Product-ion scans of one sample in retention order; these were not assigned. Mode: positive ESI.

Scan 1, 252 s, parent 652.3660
10-50%: 185.1651, 227.1007, 229.1536, 261.1561, 314.2043, 339.1675, 340.1823, 341.1869, 369.1777, 377.2104, 387.1910, 405.2035, 452.2536, 464.2517, 482.2607, 483.2679, 500.2711, 501.2722, 518.2890, 519.2853, 536.2947, 567.3227, 597.3250, 598.3339, 615.3398, 633.3483, 652.3688 | above 50% of base peak: 213.1597

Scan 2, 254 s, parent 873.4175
below 10%: 158.0430, 190.0534, 231.0607, 373.2408, 389.1024, 462.2661, 474.1910, 481.2774, 483.1888, 503.1898, 527.2227, 538.2731, 554.2205, 572.1216, 574.2400, 757.3355, 758.3527 | 10-50%: 256.1657, 388.1015, 473.1818, 480.2820, 502.1906, 573.2241, 644.2571, 756.3385 | above 50% of base peak: 501.1825, 572.2208, 643.2551

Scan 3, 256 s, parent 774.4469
below 10%: 126.0222, 355.2595, 463.2701, 482.2788, 499.2914, 516.2960, 546.2945 | 10-50%: 462.2694, 481.2804, 498.2857 | above 50% of base peak: 480.2775

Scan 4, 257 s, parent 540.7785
below 10%: 120.0782, 177.0535, 205.0927, 242.1495, 243.1066, 251.1559, 257.1194, 263.1315, 276.1629, 395.2609, 413.2672, 462.2632, 504.2653 | 10-50%: 86.0964, 118.0874, 126.0209, 149.9993, 231.1702, 248.1712, 262.1153, 484.2518, 503.2615, 520.2749, 521.2690, 539.2769 | above 50% of base peak: 148.0026, 502.2549, 538.2794

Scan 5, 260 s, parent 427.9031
below 10%: 86.0948, 177.0511, 178.0559, 233.1644, 235.1147, 245.1308, 253.1648, 254.1485, 372.1870 | 10-50%: 102.0557, 103.0528, 110.0700, 129.1023, 147.1140, 162.0961, 176.1050, 186.0855, 191.1140, 197.1248, 208.1178, 215.1377, 226.1154, 244.1649, 251.1423, 343.2427, 414.2451 | above 50% of base peak: 120.0814, 207.1142

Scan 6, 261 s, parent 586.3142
below 10%: 84.0742, 121.0833, 129.1008, 187.1412, 191.1189, 197.1347, 219.1099, 229.1587, 260.1964, 262.1154, 296.1987, 314.2012, 316.1475, 377.1376, 462.2622, 549.2240, 575.3419 | 10-50%: 86.0966, 120.0813, 130.0849, 145.0984, 147.1107, 173.0949, 186.1671, 207.0620, 213.1570, 214.1577 | above 50% of base peak: 185.1639

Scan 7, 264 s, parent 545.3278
below 10%: 110.0732, 116.0687, 119.0518, 132.1037, 146.0518, 159.0875, 173.0607, 177.0524, 177.1134, 187.0986, 199.1837, 201.1160, 213.1567, 219.1301, 289.1285, 387.2551, 388.1846, 433.2062 | 10-50%: 86.0972, 120.0829, 133.1036, 145.0651, 156.0784, 225.1176, 234.1402, 289.1907, 317.1796 | above 50% of base peak: 176.1062

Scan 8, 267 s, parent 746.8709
below 10%: 86.0947, 171.1101, 181.0828, 207.0663, 213.1660, 215.1350, 229.1498, 352.1008, 409.1539 | 10-50%: 187.1096, 204.1042 | above 50% of base peak: 203.1011

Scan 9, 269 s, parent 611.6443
below 10%: 86.0976, 147.0409, 148.1148, 157.1328, 174.1378, 185.1249, 201.0925, 203.1006, 209.0970, 212.1015, 213.0915, 215.0981, 215.1408, 217.0904, 235.1054, 244.1297, 293.2173, 297.1371, 301.0677, 462.2711, 480.2809, 588.2762, 589.3082 | 10-50%: 102.0553, 129.1041, 136.0768, 201.1238 | above 50% of base peak: 173.1284

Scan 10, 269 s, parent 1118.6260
below 10%: 177.0507, 208.0691, 213.1232, 316.0865, 318.0949, 441.2015, 444.1987, 456.1401, 475.2909, 489.3053, 533.2647, 793.3857, 873.4422, 894.4141, 941.6918, 945.0486, 952.1132, 972.5493, 983.0339, 1100.6205 | 10-50%: 207.0619, 352.1005, 425.3134, 532.2610, 588.3693, 694.3336 | above 50% of base peak: 531.2527, 1118.6241

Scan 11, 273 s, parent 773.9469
below 10%: 462.2047, 464.2766, 482.2757, 498.2220, 500.2829, 517.3072 | 10-50%: 337.2521, 463.2699, 481.2818, 499.2857, 516.2980 | above 50% of base peak: 462.2690, 480.2788, 498.2885

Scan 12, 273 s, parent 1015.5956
below 10%: 338.2595, 464.2601, 465.2548, 482.2848, 490.3085, 500.2765, 502.2715, 518.3098, 538.2717, 1011.4915 | 10-50%: 337.2546, 463.2710, 480.2751, 481.2776, 499.2891, 516.2979, 517.3171 | above 50% of base peak: 462.2670, 498.2931

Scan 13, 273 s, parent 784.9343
below 10%: 86.0975, 187.1038, 208.0625, 337.2449, 378.2025, 464.2312, 464.2783, 495.2856, 500.2818, 506.2399, 517.3015, 520.2936, 538.2094, 554.2361, 614.6992, 781.3700 | 10-50%: 207.0675, 463.2685, 480.2813, 481.2751, 482.2780, 498.2798, 499.3032, 516.2992, 539.2797, 540.2831 | above 50% of base peak: 462.2670, 538.2831

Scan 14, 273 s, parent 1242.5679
below 10%: 178.0493, 207.0673, 230.1228, 231.1631, 300.0783, 309.0995, 315.0707, 392.2219, 462.2635, 475.1599, 481.2795, 482.3268, 498.2443, 538.2831, 539.2921, 1031.6066, 1053.5283, 1053.5903, 1073.7607, 1084.0702, 1129.0433, 1239.6606 | 10-50%: 230.1576, 480.2628, 498.2903, 499.2972, 516.3049 | above 50% of base peak: 229.1526

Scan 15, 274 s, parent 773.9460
below 10%: 464.2660, 482.2794, 517.3010, 538.2794 | 10-50%: 337.2523, 463.2707, 481.2806, 499.2896, 516.2972 | above 50% of base peak: 462.2667, 480.2774, 498.2881

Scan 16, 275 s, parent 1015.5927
below 10%: 174.0017, 174.0562, 177.0543, 190.0468, 279.1184, 337.2505, 338.2567, 374.2354, 482.2966, 483.2713, 489.3047, 500.2965, 517.2906, 538.2677, 538.2964, 841.2537, 934.2509 | 10-50%: 208.0676, 463.2143, 463.2668, 464.2713, 481.2806, 498.2226, 498.2922, 499.2987, 516.3019 | above 50% of base peak: 462.2698, 480.2780

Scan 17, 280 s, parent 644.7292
10-50%: 86.0981, 173.1269, 183.1227, 199.1794, 200.0994, 201.1199, 212.1037, 214.1178, 245.1723, 296.1958, 304.0786, 314.2033, 325.1835, 357.2492, 367.1156, 385.2428, 453.2377, 513.3031, 525.3456, 526.3002, 527.3036, 546.8524, 554.2468, 569.3939, 627.3391, 640.4313, 641.4459 | above 50% of base peak: 244.1639

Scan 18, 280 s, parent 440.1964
below 10%: 117.0316, 128.0686, 129.1007, 149.0599, 169.1327, 265.1566, 319.1913, 320.1928 | 10-50%: 145.0294, 178.0597, 323.0906 | above 50% of base peak: 177.0550

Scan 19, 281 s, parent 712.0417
below 10%: 86.0938, 120.0864, 124.0432, 151.1144, 165.0550, 171.1099, 187.0702, 213.1335, 217.1316, 237.1271, 247.1428, 250.1498, 269.1894, 296.1895, 302.1525, 554.2606, 665.7452, 709.3333 | 10-50%: 177.0588, 186.1713, 207.0663, 213.1595, 214.1655, 215.1367, 229.1509, 314.2013, 369.1205 | above 50% of base peak: 185.1648

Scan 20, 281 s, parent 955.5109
below 10%: 148.0658, 177.0457, 187.1097, 191.1027, 195.1388, 215.0514, 235.9160, 245.0808, 256.1018, 268.1727, 302.1013, 316.0576, 316.1082, 482.2964, 603.3002, 629.1824, 748.3696, 816.2131, 951.6732 | 10-50%: 208.0632, 216.1436, 253.1110 | above 50% of base peak: 215.1382

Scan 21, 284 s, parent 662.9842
below 10%: 186.0884, 187.1403, 199.1086, 215.1106, 261.0786, 295.1841, 296.1400, 314.1419, 416.1885, 443.2260, 480.2467, 572.2397, 573.2171, 614.2270 | 10-50%: 119.0797, 120.0785, 171.1134, 187.1144, 195.0749, 202.1214, 212.1013, 213.0950, 231.1158, 294.1778, 431.2433, 443.1809, 518.2604 | above 50% of base peak: 230.1124

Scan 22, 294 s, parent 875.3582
below 10%: 129.1004, 161.0944, 167.0752, 174.0898, 185.0953, 191.0699, 197.0907, 207.0738, 215.1376, 217.0877, 257.1581, 265.1577, 292.1317, 351.0789, 520.2239, 566.2148, 567.2186, 641.3899, 857.3709 | 10-50%: 330.1347, 417.1461, 439.1887, 565.1938, 593.1979, 681.3041, 858.3434 | above 50% of base peak: 177.0553, 291.1342

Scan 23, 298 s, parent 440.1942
below 10%: 130.0481, 178.0558, 265.1551, 293.0824, 351.0875, 352.0930 | 10-50%: 145.0296, 325.1059, 326.1063 | above 50% of base peak: 177.0546

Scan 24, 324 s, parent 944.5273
below 10%: 129.0526, 129.1023, 177.0391, 189.1619, 193.0889, 204.1839, 219.1732, 221.1917, 233.1901, 269.0655, 305.0738, 309.1188, 323.1045, 357.1891, 600.4093, 601.4068 | 10-50%: 147.0677, 163.0582, 203.1733, 217.1918, 275.2302, 383.3253, 405.3482, 424.3457, 441.2701, 442.3747 | above 50% of base peak: 423.3619, 441.3707

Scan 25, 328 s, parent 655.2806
below 10%: 90.8882, 120.0841, 129.1067, 141.0141, 144.1219, 147.0420, 159.0968, 161.1349, 173.1001, 183.1161, 185.0950, 201.1247, 262.1585, 298.1485, 325.1367, 364.2355, 367.3123, 383.2658, 460.2112, 462.2967, 631.3083 | 10-50%: 147.1197, 203.1402, 217.1341, 245.1344, 279.0985, 486.2889 | above 50% of base peak: 655.2774

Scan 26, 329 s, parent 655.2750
below 10%: 120.0703, 120.0875, 122.0244, 132.1059, 141.0697, 173.0934, 177.1062, 181.0613, 187.0907, 187.1438, 197.1210, 198.1374, 201.0832, 217.1318, 227.1027, 228.1111, 238.0842, 247.1646, 261.1496, 263.1408, 321.1651, 441.3329, 486.2862, 516.3749, 630.3596 | 10-50%: 129.1041, 461.2769 | above 50% of base peak: 655.2761

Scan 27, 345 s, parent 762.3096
below 10%: 104.0591, 108.0465, 116.0646, 120.0071, 120.0796, 129.0671, 172.0741, 187.1269, 204.1416, 215.0849, 229.1100, 241.1301, 243.2136, 259.2010, 301.1485, 526.2715, 539.2492, 598.1264, 683.3580, 730.3506 | 10-50%: 177.0533, 184.0752, 201.1225, 300.1430, 457.1698, 476.1739 | above 50% of base peak: 299.1378, 475.1719

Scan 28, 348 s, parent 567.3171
below 10%: 86.0904, 103.0517, 110.0697, 139.1147, 151.0787, 157.1140, 166.0635, 167.0691, 173.1299, 177.0571, 191.0830, 191.1102, 193.1086, 199.1003, 207.1795, 227.0892, 245.1508, 262.1275, 283.1797, 292.1472, 339.1665, 366.1563, 395.2021, 430.2042, 525.2117 | 10-50%: 116.0747, 198.0922 | above 50% of base peak: 226.0853

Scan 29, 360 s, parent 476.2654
below 10%: 107.0737, 116.0675, 119.0610, 120.0861, 123.0782, 123.1152, 129.1078, 130.0836, 135.0831, 136.0828, 165.0439, 180.1501, 284.0952, 285.2405, 287.1877, 290.0238, 293.1955, 297.1210, 307.2434, 335.2634, 416.0170, 449.2050 | 10-50%: 107.0881, 119.0871, 307.2820 | above 50% of base peak: 306.2784

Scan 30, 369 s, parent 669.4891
below 10%: 81.0646, 110.0717, 129.0870, 145.0264, 161.1338, 165.0862, 167.1183, 167.9956, 182.0450, 184.0741, 231.1476, 246.1773, 281.2427, 351.2054, 416.0042, 456.3506, 502.2701, 540.0082, 622.8972 | above 50% of base peak: 669.4927

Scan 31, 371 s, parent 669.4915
below 10%: 133.1011, 145.0590, 162.0219, 165.0859, 182.0897, 184.0762, 186.1286, 197.1651, 205.1008, 213.0479, 216.1299, 227.9546, 239.1903, 240.0634, 245.1902, 279.2097, 312.2835, 327.2145, 337.0269, 337.2277, 347.1861, 369.1847, 457.2285, 457.2898, 566.4266, 621.9417, 622.0400 | above 50% of base peak: 669.4924

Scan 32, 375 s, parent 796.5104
below 10%: 86.0967, 494.3497, 518.3073 | 10-50%: 184.0724, 458.2350, 517.3046 | above 50% of base peak: 104.1085, 457.2294, 516.3018

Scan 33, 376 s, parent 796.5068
below 10%: 130.0635, 182.0124, 184.0686, 192.0711, 201.1258, 226.0803, 241.1012, 242.1415, 245.0785, 251.0942, 266.1503, 317.0521, 337.2695, 353.2632, 423.2693, 441.3371, 458.2363, 493.2311, 516.2540, 518.3212, 519.3119, 526.3055, 644.5192, 660.3102 | 10-50%: 104.1059, 457.2313, 517.3087 | above 50% of base peak: 516.3071

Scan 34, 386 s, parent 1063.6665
below 10%: 105.1111, 483.2460, 520.2690, 522.3484, 542.2364, 546.3416 | 10-50%: 104.1065, 184.0737, 521.3428, 543.3238, 545.3403, 1061.6674, 1063.6694 | above 50% of base peak: 520.3401, 542.3187, 544.3397

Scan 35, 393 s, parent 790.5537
below 10%: 520.3221 | 10-50%: 146.9812, 184.0728, 313.2755, 459.2499, 460.2595, 519.3256 | above 50% of base peak: 518.3194

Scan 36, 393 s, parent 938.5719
below 10%: 184.0675, 282.2787, 313.2340, 437.2774, 456.2970, 496.3381, 518.3188 | 10-50%: 216.0638, 314.2739, 436.2785, 455.2925, 476.2653 | above 50% of base peak: 313.2730, 454.2900

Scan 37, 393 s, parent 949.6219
below 10%: 185.0763, 498.3450 | 10-50%: 497.3430 | above 50% of base peak: 184.0730, 496.3402

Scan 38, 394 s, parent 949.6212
below 10%: 185.0763, 498.3494 | 10-50%: 497.3417 | above 50% of base peak: 184.0727, 496.3383

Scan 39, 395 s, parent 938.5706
below 10%: 184.0733, 393.2395, 437.2794, 476.2701, 477.2761 | 10-50%: 314.2758, 436.2826, 455.2957 | above 50% of base peak: 313.2735, 454.2914

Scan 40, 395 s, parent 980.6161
below 10%: 314.2760, 436.2891, 456.3004, 498.3438, 529.2468 | 10-50%: 185.0738, 313.2738, 454.2902, 455.3020, 497.3398, 518.3259 | above 50% of base peak: 184.0729, 496.3402

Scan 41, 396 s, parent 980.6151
below 10%: 185.0783, 436.2786, 437.2730, 455.2949, 476.2731, 498.2361, 498.3507, 519.3339, 530.2471 | 10-50%: 313.2756, 454.2929, 497.3342, 518.3201 | above 50% of base peak: 184.0721, 496.3383

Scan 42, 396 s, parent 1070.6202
below 10%: 314.2753, 339.2793, 393.2468, 437.2915, 451.3106, 456.2869, 496.3327, 518.3206, 618.2439 | 10-50%: 184.0729, 313.2716, 436.2813, 455.2900 | above 50% of base peak: 454.2903

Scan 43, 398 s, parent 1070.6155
below 10%: 105.1037, 201.0935, 252.1411, 339.2915, 413.2485, 436.2348, 436.2855, 451.2679, 455.2168, 498.2620, 546.3555, 551.2339, 616.2405, 618.2375, 640.3270, 816.5174 | 10-50%: 104.1046, 184.0727, 313.2769, 314.2845, 455.3034, 496.3352, 497.3288, 497.3591, 518.3181, 519.3277 | above 50% of base peak: 454.2930

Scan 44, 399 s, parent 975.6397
below 10%: 104.1068, 498.3521, 518.3163 | 10-50%: 184.0751, 497.3425 | above 50% of base peak: 496.3381

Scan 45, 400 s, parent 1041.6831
below 10%: 184.0763, 498.3511, 518.3212 | 10-50%: 104.1066, 497.3406, 547.3542, 1041.6869 | above 50% of base peak: 496.3383, 546.3550

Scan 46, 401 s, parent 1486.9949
below 10%: 497.3428, 498.3504, 991.5493, 992.5876, 1013.6332 | 10-50%: 496.3421, 993.6785, 1487.0128 | above 50% of base peak: 991.6664, 992.6793

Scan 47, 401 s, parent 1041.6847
below 10%: 459.2530, 519.3271, 528.3388, 544.3342, 568.3415 | 10-50%: 104.1064, 184.0719, 497.3401, 518.3235, 547.3558, 1041.6827 | above 50% of base peak: 496.3376, 546.3539

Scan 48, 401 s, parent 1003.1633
below 10%: 104.1077, 480.3098, 498.3205, 520.3255, 523.3635, 993.6899 | 10-50%: 184.0731, 497.3423, 519.3240, 522.3513, 991.6697, 992.6667 | above 50% of base peak: 496.3394, 518.3230

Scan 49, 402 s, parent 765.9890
below 10%: 184.0722, 459.2500, 520.3138 | 10-50%: 496.3398, 497.3427, 519.3190 | above 50% of base peak: 104.1057, 518.3200

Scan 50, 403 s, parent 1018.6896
below 10%: 438.2993, 459.2474, 498.3431, 1014.6606, 1015.6691 | 10-50%: 104.1069, 497.3445, 518.3220, 519.3267, 520.3221, 523.3605, 1018.6921 | above 50% of base peak: 184.0734, 496.3377, 522.3542

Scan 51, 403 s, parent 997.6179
below 10%: 459.2480, 478.3292, 499.3531, 518.2422, 992.6843, 994.6987 | 10-50%: 104.1056, 184.0738, 498.3448, 519.3239, 522.3557, 993.6774 | above 50% of base peak: 496.3381, 497.3409, 518.3226

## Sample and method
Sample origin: Mus musculus
Mass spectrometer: maXis
Sample: method: C18 reverse phase, ESI positive, maXis Impact HD; background: antibiotic treated (ampicillin, vancomycin, neomycin, metronidazole); extract: methanol-water (7:3); material: colon; health: healthy; treatment: gavage of Taurocholic acid
Data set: Antibiotic Mice All Tissue
